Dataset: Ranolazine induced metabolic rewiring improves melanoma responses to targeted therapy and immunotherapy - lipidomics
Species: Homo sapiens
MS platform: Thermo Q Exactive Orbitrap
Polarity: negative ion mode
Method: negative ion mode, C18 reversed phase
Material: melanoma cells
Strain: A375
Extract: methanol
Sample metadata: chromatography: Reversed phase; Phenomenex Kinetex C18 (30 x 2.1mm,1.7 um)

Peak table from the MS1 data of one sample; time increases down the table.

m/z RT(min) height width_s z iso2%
455.111 0.80 1.3e5 13 1 -
230.140 0.80 3.5e4 82 - -
390.132 0.80 2.9e4 11 - -
534.094 0.80 2.0e4 8 - -
142.050 0.80 1.5e4 59 - -
137.023 0.80 1.5e4 24 - -
236.948 0.80 1.3e4 14 - -
301.129 0.80 1.3e4 6 - -
180.102 0.80 1.3e4 11 - -
236.104 0.80 1.3e4 12 - -
313.239 0.80 1.3e4 6 - -
200.137 0.80 1.1e4 4 - -
416.261 0.80 1.0e4 2 - -
420.130 0.80 1.3e5 14 - -
251.092 0.80 6.9e4 14 - -
181.946 0.80 3.2e4 38 - -
715.276 0.80 3.0e4 7 - -
336.888 0.80 2.5e4 9 - -
195.905 0.80 2.0e4 24 - -
473.055 0.80 1.7e4 9 - -
418.045 0.80 1.7e4 5 - -
358.870 0.80 1.6e4 15 - -
136.050 0.80 1.6e4 17 - -
169.050 0.80 1.2e4 22 - -
240.968 0.80 9.9e3 43 - -
234.969 0.80 9.7e3 17 - -
313.167 0.80 9.2e3 4 - -
458.063 0.81 8.5e4 15 - -
484.058 0.81 3.1e4 7 - -
135.044 0.81 3.0e4 127 - -
231.087 0.81 2.3e4 13 - -
301.906 0.81 1.5e4 21 - -
342.229 0.81 1.3e4 59 - -
194.905 0.82 9.8e4 34 - -
153.102 0.82 6.2e4 43 - -
139.087 0.82 2.6e4 37 - -
248.140 0.82 2.2e4 16 - -
482.060 0.82 2.0e4 10 - -
132.899 0.82 1.7e4 30 - -
156.066 0.82 1.6e4 36 - -
212.910 0.82 1.4e4 21 - -
178.884 0.82 1.1e4 25 - -
183.113 0.82 3.8e4 39 - -
174.992 0.82 3.5e4 52 - -
169.097 0.82 3.4e4 27 - -
154.086 0.82 3.2e4 44 - -
151.050 0.82 3.2e4 38 - -
220.996 0.82 2.9e4 90 - -
174.860 0.82 1.9e4 36 - -
285.932 0.82 1.8e4 11 - -
158.081 0.82 1.6e4 49 - -
158.089 0.82 1.6e4 119 - -
152.082 0.82 1.6e4 30 - -
210.124 0.82 1.6e4 20 - -
198.113 0.82 1.5e4 20 - -
224.140 0.82 1.4e4 25 - -
131.035 0.82 1.3e4 7 - -
259.082 0.82 1.2e4 4 - -
127.050 0.82 1.1e4 39 - -
228.124 0.82 1.1e4 3 - -
212.129 0.82 1.1e4 31 - -
333.156 0.82 1.0e4 2 - -
179.101 0.82 9.5e3 2 - -
151.075 0.82 8.5e3 2 - -
238.119 0.82 8.4e3 4 - -
212.849 0.83 1.4e4 24 - -
180.859 0.84 3.2e4 45 - -
219.007 0.84 1.5e4 84 - -
316.213 0.84 1.5e4 22 - -
331.213 0.84 1.1e4 10 - -
196.097 0.84 9.9e3 3 - -
373.130 0.84 2.3e4 18 - -
135.055 0.84 1.8e4 32 - -
250.120 0.84 1.6e4 17 - -
176.858 0.84 1.4e4 40 - -
247.120 0.84 1.2e4 8 - -
232.109 0.84 1.1e4 3 - -
127.014 0.84 1.1e4 23 - -
198.905 0.84 1.0e4 7 - -
134.896 0.84 9.6e3 28 - -
243.088 0.84 7.6e3 2 - -
371.209 0.84 7.4e3 3 - -
154.050 0.85 1.4e4 21 - -
347.171 0.85 9.8e3 8 - -
130.058 0.85 8.1e3 34 - -
258.913 0.85 1.3e4 6 - -
168.077 0.85 1.2e4 8 - -
219.977 0.85 1.1e4 5 - -
219.125 0.85 1.0e4 2 - -
283.155 0.85 9.3e3 4 - -
433.149 0.86 3.3e4 12 - -
196.894 0.86 1.8e4 36 - -
213.908 0.86 1.6e4 31 - -
255.247 0.86 1.3e4 3 - -
174.113 0.86 9.3e3 5 - -
417.226 0.87 1.1e4 4 - -
218.999 0.87 9.0e3 3 - -
152.034 0.87 8.4e3 5 - -
171.134 0.87 6.9e3 3 - -
178.858 0.87 2.0e4 33 - -
371.171 0.87 1.0e4 5 - -
160.934 0.87 9.9e3 3 - -
421.865 0.87 9.5e3 3 - -
136.891 0.88 1.3e5 51 - -
417.251 0.88 2.7e4 4 - -
234.125 0.88 1.8e4 24 - -
165.102 0.88 1.2e4 19 - -
196.109 0.88 1.1e4 16 - -
213.124 0.88 1.1e4 5 - -
263.151 0.88 9.0e3 6 - -
166.050 0.88 8.2e3 3 - -
345.192 0.88 7.6e3 3 - -
431.300 0.88 7.1e3 3 - -
211.108 0.89 3.3e4 42 - -
257.151 0.89 1.3e4 22 - -
179.859 0.89 1.2e4 38 - -
177.066 0.89 9.5e3 3 - -
156.102 0.89 8.8e3 2 - -
148.076 0.89 1.3e4 13 - -
171.077 0.89 1.0e4 11 - -
743.139 0.89 8.3e3 4 - -
147.066 0.89 6.5e3 5 - -
235.979 0.90 3.0e4 91 - -
434.153 0.90 8.8e3 5 - -
299.114 0.90 8.2e3 3 - -
318.980 0.91 6.1e4 12 - -
135.894 0.91 4.7e4 35 - -
197.129 0.91 1.8e4 35 - -
182.861 0.91 1.6e4 24 - -
362.970 0.91 1.6e4 8 - -
161.071 0.91 1.4e4 20 - -
136.039 0.91 1.1e4 33 - -
418.046 0.91 9.7e3 5 - -
161.045 0.91 9.1e3 30 - -
151.075 0.91 8.3e3 4 - -
303.145 0.91 8.0e3 5 - -
242.184 0.91 6.9e3 2 - -
236.948 0.92 7.7e3 4 - -
237.149 0.92 1.0e4 7 - -
270.146 0.92 9.7e3 6 - -
232.109 0.92 9.7e3 3 - -
371.208 0.92 8.2e3 3 - -
232.061 0.92 8.0e3 5 - -
142.086 0.92 7.3e3 17 - -
289.166 0.92 7.3e3 6 - -
150.889 0.93 1.8e4 23 - -
255.246 0.93 1.3e4 6 - -
421.865 0.93 9.5e3 6 - -
221.082 0.93 9.2e3 43 - -
256.200 0.93 7.4e3 3 - -
137.891 0.94 1.8e4 25 - -
417.059 0.94 1.6e4 2 - -
174.954 0.94 1.1e4 51 - -
314.198 0.94 9.6e3 46 - -
162.939 0.94 8.0e3 15 - -
146.968 0.94 7.6e3 4 - -
210.848 0.94 7.2e3 7 - -
190.985 0.95 1.1e4 75 - -
200.137 0.95 9.3e3 4 - -
259.082 0.95 8.1e3 4 - -
284.162 0.95 7.1e3 4 - -
160.973 0.95 8.4e3 4 - -
259.022 0.95 6.8e3 4 - -
180.077 0.96 1.1e4 2 - -
243.088 0.96 8.1e3 14 - -
375.203 0.96 7.3e3 5 - -
357.135 0.97 7.1e4 14 1 -
255.222 0.97 1.4e4 8 - -
287.994 0.97 8.7e3 5 - -
403.197 0.97 8.1e3 8 - -
286.166 0.97 8.0e3 6 - -
487.255 0.97 5.9e3 2 - -
202.029 0.98 1.0e4 17 - -
593.122 0.98 7.7e3 8 - -
154.927 0.98 6.8e3 4 - -
232.975 0.99 3.5e4 62 - -
255.247 0.99 1.4e4 16 - -
180.855 0.99 6.8e3 4 - -
283.119 0.99 6.6e3 3 - -
221.067 0.99 9.7e3 34 - -
165.018 0.99 9.2e3 4 - -
167.107 0.99 8.5e3 38 - -
259.082 0.99 6.7e3 6 - -
161.035 0.99 6.5e3 5 - -
299.045 1.00 7.1e3 16 - -
200.092 1.00 5.4e3 2 - -
191.093 1.01 8.4e3 6 - -
191.019 1.01 7.7e3 5 - -
192.077 1.01 6.7e3 5 - -
208.950 1.01 1.1e4 11 - -
267.124 1.01 6.6e3 4 - -
399.203 1.01 5.7e3 3 - -
195.066 1.03 6.5e3 3 - -
299.027 1.03 7.5e3 6 - -
174.946 1.03 7.2e3 4 - -
357.155 1.03 6.9e3 3 - -
489.177 1.04 1.5e4 10 - -
241.072 1.04 8.8e3 4 - -
177.967 1.05 1.2e4 48 - -
327.182 1.05 7.2e3 8 - -
297.280 1.05 7.2e3 5 - -
210.848 1.05 6.8e3 2 - -
205.098 1.05 5.9e3 3 - -
341.197 1.05 7.2e3 5 - -
218.999 1.06 7.9e3 33 - -
433.208 1.06 6.5e3 3 - -
216.992 1.07 6.4e3 8 - -
375.203 1.08 6.3e3 4 - -
239.067 1.09 1.2e4 41 - -
232.061 1.09 7.2e3 10 - -
375.166 1.09 6.4e3 4 - -
236.977 1.10 3.4e4 76 - -
459.260 1.10 6.8e3 4 - -
210.848 1.10 5.4e3 7 - -
255.244 1.11 9.1e3 5 - -
403.270 1.11 6.4e3 6 - -
287.995 1.11 5.9e3 8 - -
231.943 1.11 5.8e3 2 - -
161.035 1.11 7.0e3 10 - -
361.187 1.11 6.6e3 8 - -
343.140 1.12 6.9e3 3 - -
156.102 1.12 5.2e3 2 - -
216.853 1.13 2.5e4 84 - -
281.140 1.13 7.0e3 5 - -
191.983 1.13 2.9e4 82 - -
234.125 1.13 5.9e3 3 - -
174.946 1.14 6.5e3 3 - -
163.039 1.14 6.5e3 9 - -
299.114 1.15 6.1e3 6 - -
200.092 1.15 6.0e3 6 - -
371.171 1.15 9.6e3 13 - -
385.187 1.15 9.0e3 11 - -
257.212 1.16 8.1e3 9 - -
341.234 1.16 7.8e3 3 - -
447.224 1.16 7.0e3 6 - -
165.018 1.16 5.1e3 5 - -
144.044 1.17 1.5e4 100 - -
344.244 1.17 9.1e3 34 - -
327.145 1.17 8.4e3 12 - -
258.901 1.17 7.7e3 4 - -
401.182 1.17 7.3e3 11 - -
209.154 1.17 7.3e3 10 - -
221.154 1.17 6.1e3 5 - -
445.208 1.17 6.1e3 2 - -
160.973 1.17 6.0e3 10 - -
177.055 1.17 5.9e3 4 - -
154.098 1.17 4.7e3 3 - -
373.223 1.17 6.7e3 5 - -
217.854 1.17 6.7e3 2 - -
261.135 1.17 6.3e3 11 - -
305.161 1.17 6.2e3 5 - -
459.166 1.18 1.3e4 8 - -
228.124 1.18 7.5e3 10 - -
394.976 1.18 6.7e3 6 - -
174.113 1.18 6.5e3 4 - -
429.249 1.18 6.2e3 3 - -
194.093 1.18 6.1e3 2 - -
228.160 1.19 8.9e3 38 - -
429.081 1.19 8.6e3 5 - -
399.203 1.19 8.0e3 9 - -
433.244 1.19 7.1e3 15 - -
208.109 1.19 6.4e3 3 - -
236.948 1.19 6.3e3 4 - -
257.151 1.19 5.6e3 4 - -
289.166 1.19 7.0e3 11 - -
299.223 1.19 6.1e3 6 - -
231.978 1.20 7.3e3 16 - -
325.166 1.20 7.0e3 9 - -
270.165 1.20 5.5e3 19 - -
297.207 1.21 7.4e3 6 - -
339.182 1.21 7.2e3 4 - -
345.229 1.21 1.3e4 14 - -
297.280 1.21 6.8e3 9 - -
317.197 1.21 6.0e3 4 - -
489.234 1.22 6.9e3 3 - -
299.027 1.22 6.5e3 11 - -
203.029 1.23 9.1e3 41 - -
147.019 1.23 8.2e3 27 - -
166.050 1.23 7.5e3 11 - -
248.582 1.23 1.0e4 5 - -
127.075 1.23 8.9e3 25 - -
457.281 1.23 7.3e3 5 - -
387.166 1.23 6.5e3 2 - -
369.192 1.23 6.3e3 3 - -
292.026 1.23 5.8e3 3 - -
368.977 1.24 1.2e5 4 1 -
412.967 1.24 3.7e4 5 - -
497.168 1.24 1.9e4 11 - -
255.246 1.24 1.3e4 7 - -
200.137 1.25 1.0e4 38 - -
253.108 1.25 8.4e3 14 - -
341.161 1.25 8.2e3 17 - -
345.192 1.25 7.1e3 4 - -
161.071 1.25 5.2e3 3 - -
226.145 1.26 6.8e3 7 - -
443.229 1.26 6.7e3 6 - -
303.182 1.26 6.2e3 5 - -
207.102 1.26 5.7e3 5 - -
165.019 1.27 6.3e3 2 - -
224.027 1.28 6.0e4 10 - -
240.058 1.28 2.8e4 6 - -
248.080 1.28 2.3e4 11 - -
241.056 1.28 2.0e4 6 - -
228.124 1.28 8.1e3 3 - -
517.265 1.28 5.9e3 4 - -
427.234 1.28 5.3e3 2 - -
202.098 1.28 5.9e3 6 - -
361.224 1.29 1.0e4 33 - -
325.166 1.29 6.9e3 9 - -
281.140 1.30 7.6e3 6 - -
311.150 1.30 6.9e3 12 - -
391.198 1.30 5.7e3 4 - -
267.160 1.30 5.6e3 3 - -
225.124 1.30 7.0e3 2 - -
210.848 1.30 5.7e3 2 - -
255.247 1.31 1.3e4 8 - -
183.077 1.31 6.1e3 5 - -
411.239 1.32 1.8e4 5 - -
417.250 1.32 7.5e3 19 - -
303.182 1.32 6.8e3 7 - -
289.166 1.32 8.1e3 2 - -
387.166 1.32 7.1e3 4 - -
165.103 1.32 5.9e3 6 - -
316.979 1.33 8.3e3 3 - -
297.171 1.33 6.8e3 7 - -
447.135 1.34 3.1e4 18 1 -
215.051 1.34 9.1e3 25 - -
157.035 1.34 8.5e3 25 - -
221.129 1.34 7.2e3 2 - -
531.281 1.34 6.7e3 4 - -
626.349 1.34 1.3e4 3 - -
417.192 1.34 1.0e4 23 - -
299.044 1.34 8.0e3 11 - -
743.140 1.34 7.0e3 5 - -
178.884 1.34 6.0e3 8 - -
501.271 1.35 8.3e3 9 - -
311.187 1.36 9.6e3 16 - -
309.171 1.36 6.1e3 9 - -
203.023 1.36 5.4e4 99 - -
489.271 1.38 8.7e3 19 - -
369.192 1.38 7.5e3 10 - -
231.124 1.38 7.4e3 4 - -
180.102 1.38 7.1e3 6 - -
299.027 1.38 7.1e3 6 - -
413.255 1.38 6.6e3 4 - -
135.055 1.38 6.5e3 4 - -
345.192 1.38 6.4e3 8 - -
375.239 1.39 1.4e4 17 - -
289.166 1.39 6.5e3 2 - -
415.271 1.39 6.2e3 4 - -
292.026 1.39 5.6e3 4 - -
315.218 1.40 9.7e3 17 - -
287.187 1.40 9.1e3 29 - -
251.060 1.40 8.2e3 6 - -
299.114 1.40 7.8e3 5 - -
323.187 1.40 7.8e3 7 - -
195.066 1.40 7.2e3 11 - -
167.143 1.40 7.2e3 5 - -
455.265 1.40 6.4e3 4 - -
217.901 1.40 5.5e3 3 - -
435.122 1.40 3.1e4 4 1 37
445.187 1.40 1.1e4 19 - -
459.224 1.40 8.4e3 4 - -
248.973 1.40 7.5e3 15 - -
228.124 1.40 6.3e3 2 - -
213.908 1.42 7.1e3 4 - -
505.988 1.42 5.9e3 4 - -
160.935 1.42 2.0e4 62 - -
387.166 1.42 9.0e3 4 - -
361.187 1.42 8.1e3 13 - -
249.150 1.43 8.9e3 18 - -
399.203 1.43 8.3e3 9 - -
431.193 1.43 8.1e3 9 - -
223.145 1.43 7.1e3 6 - -
383.208 1.44 7.7e3 3 - -
317.977 1.44 6.4e3 7 - -
355.249 1.44 6.0e3 2 - -
359.244 1.44 1.0e4 7 - -
503.286 1.44 6.4e3 2 - -
202.029 1.45 9.2e3 2 - -
327.255 1.45 9.1e3 5 - -
405.214 1.45 8.0e3 6 - -
305.161 1.45 7.5e3 5 - -
221.067 1.45 7.3e3 3 - -
127.000 1.45 7.2e3 7 - -
478.253 1.46 1.4e4 10 - -
383.244 1.46 7.1e3 4 - -
277.181 1.46 6.9e3 2 - -
236.141 1.46 6.6e3 2 - -
255.246 1.46 1.3e4 7 - -
462.964 1.46 9.5e3 2 - -
418.974 1.47 1.8e4 3 - -
255.222 1.48 1.5e4 26 - -
403.234 1.48 8.8e3 16 - -
316.979 1.48 7.0e3 4 - -
166.050 1.48 7.0e3 8 - -
251.060 1.48 6.6e3 2 - -
270.165 1.48 6.0e3 10 - -
251.129 1.48 9.9e3 33 - -
433.208 1.48 8.6e3 13 - -
